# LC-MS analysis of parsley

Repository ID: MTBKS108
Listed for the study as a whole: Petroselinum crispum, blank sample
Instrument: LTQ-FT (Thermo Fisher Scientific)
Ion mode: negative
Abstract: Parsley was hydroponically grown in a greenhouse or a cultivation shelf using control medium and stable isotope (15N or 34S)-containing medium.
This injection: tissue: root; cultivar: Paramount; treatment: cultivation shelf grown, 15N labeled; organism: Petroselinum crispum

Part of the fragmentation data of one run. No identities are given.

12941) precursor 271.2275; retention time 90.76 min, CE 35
mz = np.array([253.2619,225.1771,227.0656,235.2188,251.1851,209.1882,196.9611])
intensity = np.array([1000,893,207,90,87,34,30])

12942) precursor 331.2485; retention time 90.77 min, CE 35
mz = np.array([313.1867,285.1470,251.2823,315.1869,295.2679,269.3133,217.1988,287.0648,186.8574])
intensity = np.array([1000,203,154,52,51,50,43,37,30])

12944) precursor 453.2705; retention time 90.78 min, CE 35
mz = np.array([407.3579,435.1751])
intensity = np.array([1000,49])

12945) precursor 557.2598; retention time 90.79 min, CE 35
mz = np.array([279.1510,521.3790,513.2426])
intensity = np.array([1000,89,65])

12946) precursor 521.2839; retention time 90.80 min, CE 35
mz = np.array([279.1245,503.4468,433.3852,467.3521,504.4177,502.3838,407.1174,477.4783,478.4283,505.4413,465.1595,485.4455,319.1262,449.0350,267.1654,461.5476,366.9462,475.2593,408.1839,476.4321,483.4345,512.4354,397.2214,440.8944,331.1542,153.1560,484.4831,462.9940,261.3171,266.2856,453.2455,264.9518,196.9674,355.3559,356.3309,459.4974])
intensity = np.array([1000,976,882,627,420,403,391,324,249,231,217,206,170,168,165,108,107,98,96,89,86,86,85,82,73,70,65,63,52,51,50,46,44,43,42,42])

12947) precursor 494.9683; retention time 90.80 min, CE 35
mz = np.array([431.1175,255.3036,477.2872,458.2963,456.2259])
intensity = np.array([1000,95,90,46,41])

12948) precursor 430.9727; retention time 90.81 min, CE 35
mz = np.array([168.9966,281.1291,412.4999,387.2946,413.3750,386.1735,415.2726,269.1745,152.9294,385.2033,340.2788,359.3408,129.0089,376.0918,327.1091,329.1405,411.0296,178.8875,343.1469,272.9491,228.2348,393.1696,349.2422,217.1937,262.2783,238.9329])
intensity = np.array([1000,874,405,395,309,222,210,157,132,119,108,103,66,64,63,59,52,47,46,41,40,39,35,32,32,30])

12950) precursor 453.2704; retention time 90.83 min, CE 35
mz = np.array([407.3391,435.1086])
intensity = np.array([1000,53])

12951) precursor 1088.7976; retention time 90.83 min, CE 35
mz = np.array([1043.9797,759.5636,1073.3281,879.2915,1042.7888,722.7205,740.6864,957.6090,1053.2085,1071.7854,1066.7783,968.9055,345.2523,713.0029,791.7148,713.7056,1005.3525,1045.0646,1054.2000,517.4741,583.4337,758.6117])
intensity = np.array([1000,295,254,192,191,137,131,126,123,123,120,117,106,102,60,60,53,47,47,42,34,31])

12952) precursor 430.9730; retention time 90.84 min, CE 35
mz = np.array([169.0388,281.0981,412.5045,269.1690,387.2189,384.2477,413.4840,415.2715,392.3574,411.3652,369.2195,386.2722,153.0844,390.2295,384.9472,153.9010,422.7010,400.9242,327.2150,394.3491,368.2238,231.1467,341.3035,311.3001,425.3347,389.1085,318.1739,376.8402,349.3676,277.2796,304.8926,395.4101,402.1289,399.2884])
intensity = np.array([1000,871,411,272,252,249,239,233,172,137,135,132,130,118,108,99,91,89,85,72,72,71,68,64,53,52,51,42,41,41,39,36,32,31])

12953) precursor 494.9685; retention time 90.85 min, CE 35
mz = np.array([431.1044,456.4244,476.3918,477.2007,479.4252,458.3619])
intensity = np.array([1000,59,54,38,35,33])

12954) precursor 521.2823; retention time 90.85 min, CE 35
mz = np.array([279.1917,503.2855,502.4268,433.5006,467.2966,475.3773,504.3824,505.7861,477.3629,407.1204,493.1435,474.5547,394.0757,458.1168,505.1618,476.5112,485.2293,451.3642,153.1127,447.9816,275.1666,441.1168,419.3049,478.2949,327.2414,267.1724,501.3198,498.9851,408.0598,313.3223,337.2938,341.2451,430.5103,331.2354,269.2053,459.5280])
intensity = np.array([1000,676,610,557,406,405,381,308,277,270,243,212,180,121,113,111,109,105,100,88,79,78,77,74,65,61,57,55,54,53,51,47,43,42,41,33])

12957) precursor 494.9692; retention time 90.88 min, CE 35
mz = np.array([431.0772,255.2371,458.2280,456.1568,476.5164])
intensity = np.array([1000,84,61,59,53])

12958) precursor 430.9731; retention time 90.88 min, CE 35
mz = np.array([168.9551,281.0796,413.1990,386.3924,153.0316,387.3836,412.1125,411.1612,400.1651,231.1863,403.3062,369.2415,293.1406,341.9094,415.3358,384.3935,337.3307,385.6687,371.4119,357.3479,153.9601,394.2453,289.2092])
intensity = np.array([1000,814,300,257,213,151,143,112,98,94,83,76,70,68,60,56,49,44,38,38,33,32,32])

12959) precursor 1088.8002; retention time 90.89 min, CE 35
mz = np.array([758.8035,1043.3153,1071.6324,759.5012,893.6451,755.8436,772.9982,1044.8303,851.6838,835.4042,789.1388,802.5492,983.3136,560.3514,1055.4783,902.2407,901.3967,1005.7913,757.7630,788.3497,740.1379,836.8241,1048.8109,1020.9297])
intensity = np.array([1000,966,481,410,388,342,328,265,235,225,219,214,185,150,140,135,129,121,113,98,96,72,71,40])

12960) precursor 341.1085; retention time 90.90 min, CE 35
mz = np.array([323.3713,179.0743,325.3639,322.3252,297.2289,143.0799,131.0071,285.0288,294.9477,160.8777,118.9421,207.9733,272.2927,182.9003,313.3706,312.2241,261.1895,128.8993,169.9822,215.0168,199.1895])
intensity = np.array([1000,663,390,339,282,196,149,80,77,73,69,59,58,55,51,47,42,40,38,31,31])

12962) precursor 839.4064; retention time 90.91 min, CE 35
mz = np.array([792.5790,821.6705,820.1682,793.6340,461.4351,823.2095,583.3079,686.2831,490.3928,579.3287,749.4162,496.7998,323.3223,494.3302,546.5218,764.1675,725.1242,709.5062,353.3142,677.3246,703.5563,760.5637,269.1342,710.5789,779.5651,795.5549,763.2185,534.2043,550.6906,802.3995,460.4617,570.4861,775.2378,784.7385,685.2468,465.0913])
intensity = np.array([1000,640,592,501,399,351,248,241,228,227,214,202,174,172,168,162,149,137,136,118,111,109,102,102,94,92,92,86,86,77,77,70,68,68,67,67])

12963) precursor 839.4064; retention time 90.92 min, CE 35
mz = np.array([820.7915,804.3809,703.8619,744.4185,821.4821,796.4067,740.9659,743.3472,793.9522,803.3118,733.5153,496.5105,801.5977,619.4125,777.5229,809.8854,631.7390,813.8079,639.7901,817.7741,523.4540,270.0229,351.1964,582.0633,696.5029,495.4257,683.1807,555.3102,581.2334,482.1859,650.5368,786.1697,535.5673,578.9588,766.1293,658.1018])
intensity = np.array([1000,525,516,511,427,388,386,328,318,281,268,216,212,184,173,167,161,156,151,140,128,120,117,107,103,103,87,85,84,80,74,67,62,57,53,46])

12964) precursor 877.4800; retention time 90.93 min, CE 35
mz = np.array([859.3713,813.1673,834.2719,860.7783,789.2364,654.4128,740.6806,833.6096,528.2020,775.9642,724.8101,779.9834,860.0263,854.7709,547.1579,841.3254,815.0566,858.6089,720.6282,831.3326,792.9545,752.5052,408.4312,711.5327,309.3003,677.6234])
intensity = np.array([1000,563,399,339,336,184,173,168,133,115,109,88,83,79,70,70,64,62,59,56,52,52,46,46,31,31])

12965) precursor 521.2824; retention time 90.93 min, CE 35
mz = np.array([503.4054,279.1019,467.4250,433.2491,502.1124,477.4152,505.4321,270.9990,407.0249,485.7809,232.9526,504.5903,475.0962,447.1378,506.3497,265.2091,266.2031,331.6656,500.0953,423.2120,478.3294,476.3115,516.8212,453.3940,166.9333,433.8869,337.9780,277.8468,223.0727,461.6557,219.1748])
intensity = np.array([1000,724,446,390,360,245,178,155,153,119,109,107,107,99,95,91,77,57,56,55,54,52,49,47,46,44,41,39,39,39,33])

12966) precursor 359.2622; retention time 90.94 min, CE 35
mz = np.array([341.3290])
intensity = np.array([1000])

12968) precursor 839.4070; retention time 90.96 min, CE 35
mz = np.array([792.4799,820.9777,794.3680,821.5908,795.5753,819.8568,580.1799,793.6503,801.3345,742.5875,825.1609,697.9250,596.2027,715.9887,333.3520,617.3978,313.0456,776.0907,281.2887,729.2664,731.1652,571.7864,777.6791,563.2419,650.3303,762.7563,631.5746,679.3906,836.8696,802.5456,555.6564,309.3312,547.7963,649.6752,751.3110,637.5115])
intensity = np.array([1000,602,584,279,214,185,171,164,158,146,144,140,139,136,135,131,126,117,94,92,89,89,87,86,83,77,72,71,66,64,55,53,53,47,46,41])

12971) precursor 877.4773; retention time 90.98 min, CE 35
mz = np.array([859.1859,831.0313,813.0212,749.7449,854.9593,797.3652,841.2846,814.6018,817.3378,723.4182,850.2167,748.4160,746.4659,833.8345,546.5405,836.4075,331.0906,803.1345,860.2694,309.1565,651.0470,834.9312,781.6968,538.9371,823.5807,275.2126,627.4370])
intensity = np.array([1000,713,405,398,356,225,193,183,164,158,135,134,104,104,99,92,90,84,82,81,74,63,57,55,43,40,37])

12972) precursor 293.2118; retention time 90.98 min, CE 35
mz = np.array([185.1773,275.0798,96.8715,197.2170,209.1320,249.1685,125.1248,141.0573,265.3238,276.1084,233.1176,167.1085,247.0068,123.1092,272.7437])
intensity = np.array([1000,626,581,532,426,274,76,75,68,63,62,39,39,32,31])

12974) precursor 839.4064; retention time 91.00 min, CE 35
mz = np.array([821.9159,796.0004,751.7877,824.1065,833.4281,793.9690,608.1762,678.5867,577.9329,763.6802,381.1454,508.2734,636.0735,337.2784,511.3112,766.2271,794.7983,406.3027,580.5323,721.2573,674.6920,641.4971,734.5170,564.5135,567.3654,755.0219,744.5423,733.3969,554.6977,776.2848,487.2795,650.5079,688.3702,822.7985,640.2819,557.5486])
intensity = np.array([1000,922,653,504,498,493,303,256,241,219,217,183,177,152,146,144,138,137,128,127,123,110,89,86,86,85,80,73,65,60,57,47,43,39,31,31])

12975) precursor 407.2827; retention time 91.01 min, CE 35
mz = np.array([389.3408,343.4175])
intensity = np.array([1000,45])

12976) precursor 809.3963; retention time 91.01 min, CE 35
mz = np.array([765.4008,731.4657,790.5056,478.6702,642.8608,763.0541,706.1525,791.3984,772.9205,663.5651,567.5568,777.4315,625.7198,770.4305,690.1279,773.8366,568.5566,755.8036,501.3195,645.5300,713.3909,763.6983,626.5270,745.0405,412.1544,792.0338,375.2761,540.2943,457.3033,762.3606,703.2932,557.1802,455.1974,551.6962,747.9504,621.5330])
intensity = np.array([1000,643,476,346,321,298,292,275,270,268,264,236,210,207,207,197,176,165,162,157,151,151,144,122,120,119,118,117,110,103,93,86,86,83,83,78])

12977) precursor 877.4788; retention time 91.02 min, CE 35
mz = np.array([782.5606,813.1071,854.3463,833.8434,842.9092,859.3697,759.2962,410.4327,830.8417,789.6844,841.2854,857.1942,832.9727,595.6008,592.4125,293.3208,479.4360,831.6534,815.9009,808.1762,407.3346,679.4540,547.4063,834.9515,860.3277,470.4874,378.9390,809.8134,749.6716,631.2957,491.3047,713.5478,529.6697,475.9714,546.5968,725.2170])
intensity = np.array([1000,983,918,731,651,567,542,533,497,477,419,369,368,354,341,326,321,315,314,269,247,246,245,245,205,203,200,191,188,164,151,151,130,124,124,104])

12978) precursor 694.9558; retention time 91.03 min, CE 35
mz = np.array([631.1254,650.9686,676.2612,564.5422])
intensity = np.array([1000,66,34,32])

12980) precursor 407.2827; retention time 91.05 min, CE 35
mz = np.array([389.3224,343.3806])
intensity = np.array([1000,67])

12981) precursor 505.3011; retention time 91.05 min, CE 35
mz = np.array([255.2701,459.2449,249.2484,486.9207,267.2362,279.3419,469.1201,391.1901,487.6711,425.3745,424.7611,309.2607,392.2245,473.1460,415.4403,445.4700,401.2823,469.9961,153.1620])
intensity = np.array([1000,501,139,137,89,88,80,65,65,58,51,48,44,44,38,38,34,31,30])

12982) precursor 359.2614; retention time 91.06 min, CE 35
mz = np.array([341.3239,340.6889])
intensity = np.array([1000,54])

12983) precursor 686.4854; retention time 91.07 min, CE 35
mz = np.array([279.3263,280.3442,255.2893,668.4719,671.1031,639.6306,423.3555,670.1295,640.4861,512.3304,625.3765,590.3122,664.9892])
intensity = np.array([1000,520,424,84,66,63,61,43,39,38,34,33,32])

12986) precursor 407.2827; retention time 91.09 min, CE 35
mz = np.array([389.3341,343.4335])
intensity = np.array([1000,72])

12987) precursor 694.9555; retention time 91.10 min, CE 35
mz = np.array([631.1050])
intensity = np.array([1000])

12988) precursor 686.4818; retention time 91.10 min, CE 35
mz = np.array([279.2924,671.4911,256.3152,639.8007,423.4184,640.4722,499.3386,650.3409,424.4312])
intensity = np.array([1000,112,93,79,74,68,42,39,30])

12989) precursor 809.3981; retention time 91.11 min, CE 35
mz = np.array([762.6440,791.2145,681.6281,765.2021,773.9224,763.5729,545.2202,557.1771,461.2291,713.5219,533.4541,702.7113,748.7657,479.4379,710.4893,712.2151,611.3672,367.9195,478.4374,551.6022,295.3185,515.2476,543.8997,664.9951,775.3192,721.4772,770.7198,311.2229,722.2675,617.4113,443.2750,519.6127,415.4857,653.8632,323.2128,431.3427])
intensity = np.array([1000,842,819,670,626,615,478,459,425,317,300,258,236,209,192,185,184,178,176,164,143,138,135,128,127,122,117,117,113,113,110,102,100,93,92,89])

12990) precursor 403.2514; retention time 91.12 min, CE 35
mz = np.array([385.4579,387.3648,339.1371,357.1391,359.0851,149.0088,327.3759,340.1985,375.3889,345.0819,323.2756,341.4201,311.2920,300.2396,301.2588,353.2442,332.1376,388.2054,273.2157,154.9308,363.3296,371.1895,251.1069])
intensity = np.array([1000,902,653,529,221,126,123,118,97,93,72,68,61,59,58,56,55,51,46,45,36,34,32])

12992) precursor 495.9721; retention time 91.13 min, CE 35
mz = np.array([431.0766,432.1430,256.3235,477.5438,257.3041,451.3024,478.3129])
intensity = np.array([1000,806,168,70,38,35,34])

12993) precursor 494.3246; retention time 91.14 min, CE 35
mz = np.array([255.2810,456.3551,238.0656,458.4211,476.3703])
intensity = np.array([1000,57,49,48,35])
